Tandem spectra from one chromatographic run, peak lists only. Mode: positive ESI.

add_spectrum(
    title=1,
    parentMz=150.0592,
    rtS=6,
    ms2={105.029: 999, 106.029: 393, 130.005: 540, 132.002: 360, 150.061: 622}
)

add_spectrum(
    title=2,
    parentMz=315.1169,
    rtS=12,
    ms2={105.030: 164, 149.057: 999, 150.066: 100, 240.999: 22, 244.007: 42, 253.150: 46, 253.972: 34, 257.001: 43, 272.923: 28, 285.172: 22, 285.868: 24, 293.954: 54, 296.910: 25}
)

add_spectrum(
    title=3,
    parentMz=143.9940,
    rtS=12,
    ms2={84.954: 999, 98.982: 120, 102.968: 155, 116.993: 78, 120.977: 52, 124.975: 39, 125.955: 49, 125.983: 260, 132.994: 54, 133.986: 66}
)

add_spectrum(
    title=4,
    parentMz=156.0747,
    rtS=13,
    ms2={83.054: 17, 95.056: 41, 100.024: 15, 103.026: 16, 106.002: 15, 110.007: 49, 110.067: 666, 111.067: 26, 115.951: 27, 128.016: 53, 146.028: 24, 156.074: 999}
)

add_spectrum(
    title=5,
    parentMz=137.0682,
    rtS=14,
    ms2={92.047: 39, 94.054: 18, 113.052: 11, 117.994: 15, 118.917: 25, 120.043: 17, 137.068: 999}
)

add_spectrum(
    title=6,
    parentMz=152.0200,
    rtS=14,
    ms2={76.070: 999, 77.073: 66, 86.988: 31, 87.007: 72, 88.017: 29, 90.973: 52, 96.989: 57, 110.005: 93, 111.002: 77, 121.005: 30, 128.017: 194, 129.016: 69, 130.012: 31, 146.027: 36, 148.003: 33, 150.065: 45, 152.021: 114}
)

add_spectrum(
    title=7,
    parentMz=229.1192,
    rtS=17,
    ms2={113.019: 28, 114.059: 37, 116.065: 20, 131.072: 34, 132.062: 158, 133.072: 42, 140.080: 26, 151.035: 19, 166.096: 46, 169.033: 26, 170.916: 19, 182.090: 27, 184.094: 24, 185.090: 30, 193.066: 19, 196.055: 17, 212.084: 29, 212.110: 20, 226.028: 27, 229.119: 999}
)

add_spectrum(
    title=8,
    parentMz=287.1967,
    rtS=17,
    ms2={110.093: 32, 120.954: 33, 142.949: 63, 143.115: 74, 144.099: 999, 145.104: 193, 146.109: 26, 153.999: 27, 155.039: 41, 156.071: 45, 181.056: 62, 188.056: 44, 191.063: 41, 197.053: 57, 214.006: 51, 219.016: 35, 228.075: 39, 243.965: 30, 246.062: 24, 247.003: 42, 251.071: 30, 287.198: 220}
)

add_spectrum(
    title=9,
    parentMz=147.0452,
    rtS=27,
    ms2={84.043: 47, 85.011: 60, 86.057: 999, 87.039: 248, 87.060: 159, 88.005: 51, 88.060: 42, 92.045: 35, 100.014: 44, 100.041: 57, 101.001: 47, 104.068: 77, 105.030: 44, 119.013: 341, 128.069: 40, 130.042: 68, 130.079: 46, 131.074: 49, 135.012: 51, 147.045: 535}
)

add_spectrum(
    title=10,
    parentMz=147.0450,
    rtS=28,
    ms2={85.959: 31, 86.055: 999, 87.040: 191, 104.069: 99, 105.051: 41, 119.011: 135, 119.050: 40, 128.068: 34, 129.015: 50, 147.045: 660}
)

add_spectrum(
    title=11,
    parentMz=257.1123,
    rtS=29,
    ms2={111.039: 54, 121.099: 71, 125.068: 306, 130.048: 54, 133.050: 74, 136.913: 99, 142.938: 105, 153.012: 71, 156.065: 45, 172.825: 93, 176.066: 127, 176.083: 76, 176.964: 65, 179.025: 57, 200.980: 82, 225.053: 57, 232.965: 54, 240.088: 249, 247.036: 54, 251.143: 96, 257.116: 999}
)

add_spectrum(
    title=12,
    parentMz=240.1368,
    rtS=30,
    ms2={76.013: 500, 84.074: 805, 121.063: 611, 122.022: 916, 123.056: 721, 125.032: 500, 132.010: 999, 143.030: 638, 146.984: 555, 170.910: 555, 172.948: 527, 205.078: 472, 211.940: 611, 220.983: 583, 221.111: 527, 224.935: 555, 227.079: 666}
)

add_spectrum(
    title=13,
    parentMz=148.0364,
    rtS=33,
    ms2={82.040: 50, 88.033: 42, 105.030: 191, 129.014: 79, 130.083: 64, 148.038: 999}
)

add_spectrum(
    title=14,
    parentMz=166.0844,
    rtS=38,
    ms2={110.033: 29, 120.078: 999, 121.081: 59, 149.057: 40, 166.084: 536}
)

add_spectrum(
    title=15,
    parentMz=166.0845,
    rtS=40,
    ms2={110.030: 24, 120.078: 999, 121.080: 36, 131.047: 32, 149.059: 52, 166.084: 467}
)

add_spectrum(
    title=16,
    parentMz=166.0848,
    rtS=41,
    ms2={103.052: 29, 120.077: 999, 121.080: 103, 125.964: 22, 131.045: 34, 149.059: 70, 166.084: 514}
)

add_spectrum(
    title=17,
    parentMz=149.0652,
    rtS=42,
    ms2={105.028: 999, 106.032: 226, 116.012: 279, 131.037: 312, 131.998: 193}
)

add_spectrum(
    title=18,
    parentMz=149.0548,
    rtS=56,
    ms2={105.029: 122, 121.061: 95, 132.003: 45, 134.019: 74, 146.995: 43, 149.058: 999}
)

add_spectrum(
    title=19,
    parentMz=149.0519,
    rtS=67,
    ms2={105.030: 999, 106.032: 238, 130.082: 213}
)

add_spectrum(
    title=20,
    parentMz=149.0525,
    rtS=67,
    ms2={105.027: 999, 125.953: 599, 131.996: 685, 145.985: 742}
)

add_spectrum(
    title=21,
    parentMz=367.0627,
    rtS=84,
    ms2={109.099: 51, 152.046: 46, 155.094: 51, 181.007: 49, 191.032: 51, 198.983: 54, 199.017: 271, 208.973: 59, 233.029: 42, 236.082: 44, 243.109: 46, 282.177: 56, 326.968: 64, 334.999: 54, 349.880: 103, 365.136: 999, 365.182: 44, 367.059: 210}
)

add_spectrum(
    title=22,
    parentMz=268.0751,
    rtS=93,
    ms2={88.035: 55, 146.928: 20, 166.020: 23, 167.106: 27, 181.041: 999, 182.044: 141, 218.959: 20, 222.071: 40, 239.057: 27, 253.092: 22, 268.078: 512}
)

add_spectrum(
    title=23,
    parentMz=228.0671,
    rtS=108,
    ms2={90.966: 71, 105.030: 54, 137.064: 94, 149.052: 61, 150.056: 145, 152.041: 198, 155.065: 108, 163.941: 192, 164.095: 84, 166.960: 87, 169.044: 98, 181.939: 98, 186.954: 91, 186.991: 74, 188.128: 77, 194.970: 94, 198.074: 161, 228.068: 999}
)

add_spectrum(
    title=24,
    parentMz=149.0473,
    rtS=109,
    ms2={105.030: 999, 132.002: 500}
)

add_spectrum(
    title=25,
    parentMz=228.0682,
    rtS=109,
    ms2={105.028: 17, 107.083: 16, 120.051: 25, 122.056: 23, 145.929: 23, 146.960: 14, 150.051: 95, 155.111: 21, 163.936: 19, 168.061: 14, 178.999: 12, 180.069: 21, 181.070: 62, 181.948: 14, 182.942: 12, 186.935: 20, 187.953: 18, 196.046: 18, 198.078: 111, 207.017: 21, 213.047: 22, 228.070: 999}
)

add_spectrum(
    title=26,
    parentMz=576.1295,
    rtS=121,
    ms2={174.020: 22, 180.063: 59, 192.034: 78, 210.044: 22, 218.014: 78, 219.016: 24, 228.053: 32, 236.021: 140, 237.027: 31, 254.033: 286, 255.042: 36, 272.045: 39, 309.091: 24, 327.102: 85, 328.115: 26, 345.112: 41, 354.079: 25, 371.082: 31, 383.077: 20, 397.070: 390, 397.120: 22, 398.073: 50, 415.083: 999, 416.087: 204, 417.090: 53, 419.073: 22, 438.094: 23}
)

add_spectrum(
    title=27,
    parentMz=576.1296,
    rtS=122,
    ms2={174.022: 38, 180.065: 44, 192.032: 31, 210.043: 77, 236.023: 124, 254.034: 87, 327.096: 26, 345.111: 49, 353.079: 35, 371.092: 33, 372.097: 40, 397.071: 567, 398.075: 109, 399.063: 22, 415.083: 999, 416.085: 238}
)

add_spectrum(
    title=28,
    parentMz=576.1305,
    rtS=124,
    ms2={174.019: 93, 175.020: 28, 180.061: 147, 181.081: 36, 192.032: 93, 210.046: 72, 218.011: 107, 236.027: 92, 237.022: 70, 254.035: 172, 272.051: 36, 327.095: 27, 345.115: 111, 352.007: 28, 353.082: 79, 371.104: 34, 379.074: 26, 397.073: 342, 398.074: 126, 399.063: 32, 399.123: 32, 415.083: 999, 416.090: 251, 417.083: 38, 424.045: 27, 439.926: 27, 485.738: 33, 510.048: 26}
)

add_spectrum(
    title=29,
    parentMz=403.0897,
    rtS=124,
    ms2={105.029: 73, 162.060: 69, 163.083: 149, 180.067: 69, 187.064: 93, 201.007: 114, 202.056: 76, 202.116: 107, 209.067: 69, 211.102: 97, 223.098: 90, 224.030: 999, 225.035: 169, 225.109: 183, 232.970: 73, 253.038: 90, 258.013: 83, 295.108: 86, 300.087: 131, 345.103: 80, 346.172: 62, 360.044: 55, 373.103: 83, 383.084: 152, 383.115: 76, 403.095: 107}
)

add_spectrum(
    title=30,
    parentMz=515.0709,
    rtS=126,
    ms2={135.054: 52, 182.064: 37, 191.046: 39, 203.050: 45, 251.081: 39, 268.105: 36, 282.126: 323, 283.133: 323, 285.099: 51, 285.178: 58, 314.096: 97, 328.060: 36, 337.108: 232, 338.109: 66, 339.084: 40, 348.066: 108, 363.088: 184, 394.052: 160, 395.065: 66, 395.996: 43, 405.922: 40, 435.118: 999, 436.119: 155, 437.114: 268, 438.170: 43, 439.018: 48, 498.220: 39, 515.071: 168}
)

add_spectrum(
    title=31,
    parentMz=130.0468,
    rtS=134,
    ms2={84.039: 310, 84.955: 46, 86.013: 57, 116.005: 67, 119.012: 85, 120.013: 88, 130.047: 999}
)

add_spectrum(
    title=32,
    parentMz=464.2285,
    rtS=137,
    ms2={141.070: 45, 162.079: 42, 164.111: 62, 193.130: 60, 196.061: 45, 197.059: 52, 198.062: 45, 223.067: 42, 231.139: 69, 235.164: 55, 258.111: 42, 274.180: 43, 281.116: 45, 281.156: 48, 282.130: 102, 283.094: 48, 288.195: 280, 298.119: 967, 299.126: 345, 312.136: 97, 313.111: 54, 313.144: 963, 314.144: 160, 344.105: 190, 345.116: 91, 346.084: 43, 358.156: 60, 464.231: 999}
)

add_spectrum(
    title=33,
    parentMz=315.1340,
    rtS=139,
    ms2={85.021: 28, 105.030: 89, 149.058: 999, 150.060: 110, 150.093: 31, 151.067: 30, 151.096: 24, 152.066: 43, 156.928: 28, 158.113: 26, 177.090: 37, 181.015: 28, 182.065: 207, 184.021: 30, 184.043: 24, 195.034: 39, 203.031: 30, 206.073: 26, 221.159: 26, 230.948: 33, 246.010: 30, 250.914: 26, 255.926: 30, 259.082: 30, 262.986: 26, 270.916: 37, 295.191: 29, 313.253: 50}
)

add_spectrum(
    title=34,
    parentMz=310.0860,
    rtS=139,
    ms2={88.030: 66, 130.023: 34, 130.047: 309, 135.036: 39, 136.062: 37, 149.093: 60, 162.981: 35, 177.011: 45, 181.004: 40, 181.042: 999, 182.042: 203, 183.045: 92, 198.024: 53, 199.018: 80, 206.071: 42, 210.008: 31, 227.969: 43, 231.016: 61, 244.979: 48, 247.092: 34, 264.985: 37, 275.037: 34, 281.002: 154, 281.122: 31, 299.004: 35, 304.005: 37, 304.890: 40, 310.085: 257}
)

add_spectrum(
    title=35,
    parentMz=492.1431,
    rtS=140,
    ms2={134.044: 16, 135.051: 30, 150.089: 19, 151.095: 29, 182.065: 92, 185.062: 16, 269.107: 13, 282.117: 22, 283.135: 53, 287.107: 14, 288.043: 20, 311.090: 14, 316.113: 293, 317.114: 49, 318.104: 34, 370.876: 14, 398.663: 18, 402.901: 18, 404.467: 18, 445.062: 15, 451.013: 14, 459.164: 22, 474.081: 16, 475.050: 15, 489.319: 20, 490.139: 21, 490.210: 15, 492.144: 999}
)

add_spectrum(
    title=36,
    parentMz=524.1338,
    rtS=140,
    ms2={150.088: 23, 168.100: 36, 182.060: 67, 284.139: 75, 313.144: 45, 346.123: 703, 347.121: 181, 348.106: 161, 349.100: 35, 522.155: 999, 524.136: 487}
)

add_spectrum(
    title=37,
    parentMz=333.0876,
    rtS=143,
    ms2={85.026: 34, 106.981: 57, 131.063: 32, 136.072: 33, 140.027: 44, 142.031: 33, 145.060: 85, 149.058: 999, 150.067: 71, 151.078: 30, 151.100: 96, 172.997: 35, 178.058: 38, 194.992: 34, 210.009: 32, 228.122: 30, 238.097: 87, 266.133: 52, 268.108: 118, 285.107: 99, 308.097: 38, 312.097: 105, 313.097: 42, 327.117: 115, 327.182: 38, 328.119: 55, 331.192: 91, 333.088: 67}
)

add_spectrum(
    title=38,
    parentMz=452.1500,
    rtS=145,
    ms2={149.080: 131, 152.088: 334, 165.092: 65, 241.122: 46, 262.078: 50, 270.169: 46, 273.132: 44, 281.088: 44, 282.093: 48, 282.159: 55, 285.144: 269, 286.142: 114, 287.039: 42, 299.163: 101, 300.166: 820, 300.205: 46, 301.166: 315, 302.982: 46, 331.135: 247, 332.034: 53, 339.176: 44, 362.931: 46, 378.409: 68, 409.821: 53, 425.021: 44, 427.993: 48, 450.130: 53, 452.147: 999}
)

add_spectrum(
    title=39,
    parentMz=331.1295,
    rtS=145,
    ms2={123.077: 53, 133.993: 27, 141.088: 29, 149.058: 999, 150.054: 56, 151.099: 136, 152.032: 32, 153.099: 28, 168.061: 35, 179.025: 25, 180.033: 50, 181.036: 69, 198.055: 44, 210.150: 27, 226.103: 27, 228.999: 39, 233.084: 28, 234.975: 53, 241.819: 34, 256.019: 28, 281.115: 68, 282.116: 27, 284.045: 27, 298.131: 28, 314.096: 738, 315.095: 96, 317.126: 38, 331.132: 102}
)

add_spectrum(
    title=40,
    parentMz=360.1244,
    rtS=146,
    ms2={105.029: 35, 120.044: 60, 141.016: 46, 146.943: 53, 149.088: 83, 154.086: 88, 161.034: 42, 163.076: 296, 164.067: 63, 167.105: 159, 170.027: 53, 182.079: 679, 183.089: 37, 184.038: 46, 185.115: 104, 195.015: 39, 196.077: 41, 207.068: 39, 243.117: 37, 257.172: 35, 280.168: 979, 281.167: 324, 282.008: 55, 285.102: 35, 298.112: 49, 316.140: 41, 327.996: 46, 360.123: 999}
)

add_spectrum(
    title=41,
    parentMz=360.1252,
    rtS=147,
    ms2={154.084: 60, 163.073: 433, 163.835: 60, 164.055: 80, 164.077: 83, 164.919: 69, 165.069: 66, 167.103: 307, 182.081: 999, 183.090: 233, 185.114: 129, 185.131: 106, 206.975: 69, 217.854: 75, 239.015: 80, 243.133: 55, 262.895: 92, 274.891: 132, 278.083: 118, 280.167: 655, 281.168: 129, 298.119: 49, 318.077: 55, 319.901: 60, 343.924: 49, 347.277: 63, 358.084: 52, 360.124: 643}
)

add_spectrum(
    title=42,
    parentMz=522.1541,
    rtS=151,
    ms2={149.069: 51, 154.083: 53, 166.082: 228, 178.062: 47, 181.037: 60, 198.059: 121, 211.085: 49, 298.119: 53, 308.039: 62, 311.064: 45, 316.046: 43, 328.121: 78, 329.129: 49, 344.107: 185, 344.140: 60, 345.154: 78, 346.121: 380, 347.143: 49, 348.132: 58, 374.090: 103, 382.441: 58, 387.104: 49, 428.519: 64, 489.175: 95, 502.917: 45, 507.491: 45, 520.146: 249, 522.158: 999}
)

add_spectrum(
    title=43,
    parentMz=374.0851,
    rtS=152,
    ms2={149.055: 99, 168.972: 69, 195.913: 60, 197.114: 79, 198.049: 999, 199.025: 76, 199.053: 56, 224.141: 76, 238.930: 53, 299.994: 93, 312.131: 66, 330.847: 60, 357.131: 76, 358.168: 93, 374.085: 202}
)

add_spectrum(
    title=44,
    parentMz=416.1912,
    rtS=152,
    ms2={125.077: 38, 131.991: 38, 149.057: 59, 169.084: 68, 185.022: 38, 203.071: 40, 203.135: 55, 222.145: 61, 222.166: 47, 225.162: 42, 226.114: 42, 228.066: 51, 231.112: 57, 238.201: 59, 240.126: 42, 240.159: 999, 241.166: 222, 275.113: 40, 312.955: 42, 313.054: 44, 313.207: 51, 338.088: 61, 363.091: 91, 381.894: 47, 387.893: 85, 390.052: 42, 393.859: 51, 416.189: 131}
)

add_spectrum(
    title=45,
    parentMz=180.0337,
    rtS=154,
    ms2={82.059: 18, 95.034: 16, 97.987: 14, 106.060: 13, 107.068: 52, 108.070: 19, 121.049: 14, 122.043: 11, 122.061: 46, 136.069: 17, 137.005: 28, 138.056: 26, 138.081: 15, 139.059: 35, 139.981: 17, 150.052: 164, 151.058: 42, 152.066: 33, 163.062: 67, 164.068: 18, 165.010: 263, 165.044: 21, 165.980: 16, 166.049: 22, 167.003: 19, 168.063: 96, 170.070: 13, 180.033: 999}
)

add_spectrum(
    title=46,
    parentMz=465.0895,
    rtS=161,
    ms2={148.043: 43, 252.079: 42, 253.143: 45, 266.093: 182, 282.088: 151, 283.106: 70, 286.202: 162, 287.125: 514, 288.129: 77, 289.142: 102, 293.076: 57, 294.085: 70, 295.095: 518, 299.088: 90, 313.106: 709, 314.116: 67, 315.143: 45, 326.060: 179, 328.063: 49, 344.070: 463, 345.073: 136, 346.090: 56, 381.024: 49, 418.114: 50, 449.074: 91, 462.235: 207, 463.161: 242, 465.090: 999}
)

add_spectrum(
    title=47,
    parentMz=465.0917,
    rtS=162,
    ms2={97.060: 84, 155.072: 72, 179.047: 67, 215.103: 104, 266.099: 154, 275.167: 89, 282.085: 152, 284.097: 75, 287.125: 320, 294.094: 79, 295.098: 431, 295.297: 70, 296.099: 104, 298.113: 108, 310.109: 70, 313.106: 561, 313.145: 101, 314.112: 171, 326.059: 354, 327.064: 63, 344.072: 404, 346.064: 94, 362.970: 91, 393.464: 70, 409.124: 75, 462.235: 431, 463.160: 130, 465.090: 999}
)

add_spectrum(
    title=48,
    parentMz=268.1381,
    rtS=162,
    ms2={91.049: 68, 132.957: 62, 133.052: 65, 134.093: 999, 136.100: 47, 156.008: 83, 161.112: 83, 162.088: 476, 163.096: 98, 179.117: 130, 189.110: 86, 197.129: 502, 198.134: 71, 214.135: 100, 216.986: 77, 217.045: 65, 221.122: 62, 225.124: 112, 231.061: 56, 239.137: 946, 240.154: 118, 249.115: 133, 250.155: 74, 259.059: 80, 260.136: 80, 268.138: 65}
)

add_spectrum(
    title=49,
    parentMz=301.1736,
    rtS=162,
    ms2={99.039: 28, 116.063: 28, 121.061: 25, 137.085: 25, 151.046: 19, 171.112: 21, 182.938: 30, 187.078: 25, 190.042: 28, 212.953: 33, 217.160: 83, 218.158: 29, 219.006: 25, 226.895: 42, 243.133: 30, 257.028: 20, 257.103: 28, 265.257: 23, 269.160: 47, 270.019: 27, 270.146: 23, 271.131: 27, 272.182: 26, 279.082: 31, 283.152: 20, 286.153: 138, 299.159: 197, 301.175: 999}
)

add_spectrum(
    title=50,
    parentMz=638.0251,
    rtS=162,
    ms2={145.061: 97, 159.109: 120, 183.082: 47, 232.090: 280, 261.050: 104, 272.185: 49, 276.165: 80, 285.158: 60, 287.093: 49, 313.146: 124, 314.168: 60, 331.160: 147, 341.017: 85, 449.538: 49, 459.118: 57, 486.303: 87, 535.168: 50, 543.333: 115, 570.993: 57, 571.815: 87, 572.819: 67, 575.190: 62, 577.185: 77, 610.770: 54, 613.378: 62, 632.366: 50, 634.598: 57, 638.025: 999}
)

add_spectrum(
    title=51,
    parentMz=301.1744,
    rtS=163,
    ms2={165.088: 34, 172.086: 38, 182.087: 25, 225.097: 30, 243.131: 38, 251.063: 45, 254.030: 27, 256.105: 21, 268.098: 20, 271.110: 21, 271.131: 21, 272.135: 24, 282.133: 39, 283.164: 38, 284.129: 44, 286.147: 106, 287.150: 25, 288.917: 28, 289.044: 38, 299.154: 95, 301.174: 999}
)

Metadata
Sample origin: Homo sapiens
Instrument: maXis
Material: urine
Clinical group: healthy
Study: DrugMetabolism
